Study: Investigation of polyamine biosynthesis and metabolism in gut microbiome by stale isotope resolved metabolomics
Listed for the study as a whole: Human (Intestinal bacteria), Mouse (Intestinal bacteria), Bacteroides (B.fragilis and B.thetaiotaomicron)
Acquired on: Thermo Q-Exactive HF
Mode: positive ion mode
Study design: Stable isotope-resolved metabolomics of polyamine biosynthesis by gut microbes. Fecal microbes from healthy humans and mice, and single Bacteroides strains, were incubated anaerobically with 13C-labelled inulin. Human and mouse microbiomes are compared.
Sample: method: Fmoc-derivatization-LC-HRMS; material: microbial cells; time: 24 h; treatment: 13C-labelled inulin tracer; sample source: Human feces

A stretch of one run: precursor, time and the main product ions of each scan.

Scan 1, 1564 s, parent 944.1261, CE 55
{91.8967|655, 307.8234|723, 602.9918|919, 845.4379|999}

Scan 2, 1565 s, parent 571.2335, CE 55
{66.6946|929, 70.7538|858, 95.3839|889, 118.7310|919, 149.7498|984, 340.9248|999, 420.7142|940}

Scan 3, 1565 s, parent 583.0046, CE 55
{53.9536|820, 112.0804|947, 115.1272|910, 186.2311|961, 286.9768|999}

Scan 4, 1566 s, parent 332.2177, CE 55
{58.7019|756, 91.6306|900, 99.2649|933, 111.7236|798, 159.8165|999, 295.2766|930}

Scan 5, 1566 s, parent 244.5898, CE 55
{53.8260|777, 62.8223|921, 65.9166|972, 99.6930|999, 122.8114|857, 129.3307|875}

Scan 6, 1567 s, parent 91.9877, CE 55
{51.9558|601, 55.0783|721, 60.0700|718, 91.9865|999}

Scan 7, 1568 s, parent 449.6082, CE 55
{52.5764|710, 56.6831|739, 70.0124|751, 75.6802|742, 82.5007|768, 102.6156|869, 109.3071|821, 116.4987|783, 230.1931|824, 280.9608|999, 294.6462|955}

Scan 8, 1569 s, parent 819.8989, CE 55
{72.0514|772, 132.1275|780, 202.1220|738, 698.7891|999}

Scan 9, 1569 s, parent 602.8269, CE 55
{73.9951|839, 75.0192|762, 311.3804|786, 339.1284|859, 438.0173|875, 490.9398|937, 556.9875|999}

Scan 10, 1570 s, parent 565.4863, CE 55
{194.9328|999, 220.7651|878, 299.2236|776, 470.2149|990, 538.8690|883}

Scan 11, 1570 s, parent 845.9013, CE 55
{69.5817|657, 70.3576|678, 75.6449|795, 177.3662|999, 214.1368|849, 227.9264|884, 510.7195|842}

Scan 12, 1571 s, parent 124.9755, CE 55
{51.2168|621, 60.0967|701, 65.9400|788, 71.2728|757, 85.2590|999, 99.8662|743, 109.1633|716}

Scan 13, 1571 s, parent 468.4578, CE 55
{83.1003|986, 86.9850|847, 107.0481|866, 174.9481|827, 259.2180|999}

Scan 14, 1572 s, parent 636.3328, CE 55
{64.9818|822, 119.9709|891, 154.0750|973, 247.7345|943, 271.0358|999, 339.9724|969, 341.7561|898}

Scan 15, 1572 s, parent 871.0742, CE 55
{262.9503|871, 489.0899|971, 526.9811|975, 574.4603|999, 641.7994|970, 645.0699|948}

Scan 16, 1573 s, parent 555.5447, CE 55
{51.8088|687, 65.1681|732, 74.5754|690, 113.4135|780, 273.1726|999, 391.1967|901}

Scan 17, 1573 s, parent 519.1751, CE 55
{150.8967|999, 189.0770|947, 488.2873|961, 496.9816|969}

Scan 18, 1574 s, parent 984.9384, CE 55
{117.0059|735, 239.8909|899, 354.2597|774, 867.9242|999}

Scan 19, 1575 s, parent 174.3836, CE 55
{52.9832|801, 59.8885|732, 103.0602|889, 140.9884|999}

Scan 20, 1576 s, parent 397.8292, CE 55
{52.5556|620, 58.1197|861, 61.3285|740, 63.7446|744, 72.3235|961, 84.0378|749, 95.2822|817, 108.6031|901, 119.6862|802, 125.5916|960, 208.0016|934, 215.9025|999, 234.4379|955}

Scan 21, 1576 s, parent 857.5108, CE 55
{63.5108|972, 68.2335|860, 121.3022|988, 194.4906|991, 211.4545|999}

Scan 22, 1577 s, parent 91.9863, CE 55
{50.5231|818, 58.5406|799, 60.6160|999}

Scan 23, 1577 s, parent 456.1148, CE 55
{50.9152|663, 69.9338|794, 78.9459|637, 99.8774|784, 378.6747|999}

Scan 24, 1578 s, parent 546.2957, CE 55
{50.3221|779, 66.1342|767, 72.2468|841, 83.5814|865, 95.0524|878, 100.6185|821, 104.2863|854, 166.9194|934, 198.6941|990, 248.4096|999, 263.5511|897, 435.5422|943}

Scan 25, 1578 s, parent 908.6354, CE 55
{82.0835|876, 82.9004|860, 86.1332|863, 185.6967|933, 552.2043|999}

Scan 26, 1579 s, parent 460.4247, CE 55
{65.9890|730, 78.0157|885, 214.9740|973, 223.1151|884, 283.8678|999, 402.9639|932, 454.9448|958}

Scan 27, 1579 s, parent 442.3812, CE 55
{82.6216|660, 94.5510|999, 98.0454|743, 127.8812|798, 130.2694|733, 201.7708|788, 228.5965|799, 244.3317|766}

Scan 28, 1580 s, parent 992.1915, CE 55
{89.7098|672, 94.2363|677, 98.2700|680, 160.3277|758, 198.1098|800, 207.3855|843, 416.5088|806, 913.8201|999}

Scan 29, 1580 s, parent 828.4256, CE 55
{64.6599|740, 65.4633|697, 67.3878|693, 70.5950|787, 84.2593|827, 88.5975|728, 111.1902|806, 125.1387|923, 147.5697|794, 158.4030|836, 171.6954|999, 181.7431|885, 408.5282|864, 641.6954|831}

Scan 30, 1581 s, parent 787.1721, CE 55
{69.0248|913, 97.8890|850, 140.9107|843, 245.8378|854, 314.7750|826, 354.6845|999, 420.0265|890, 723.6500|999}
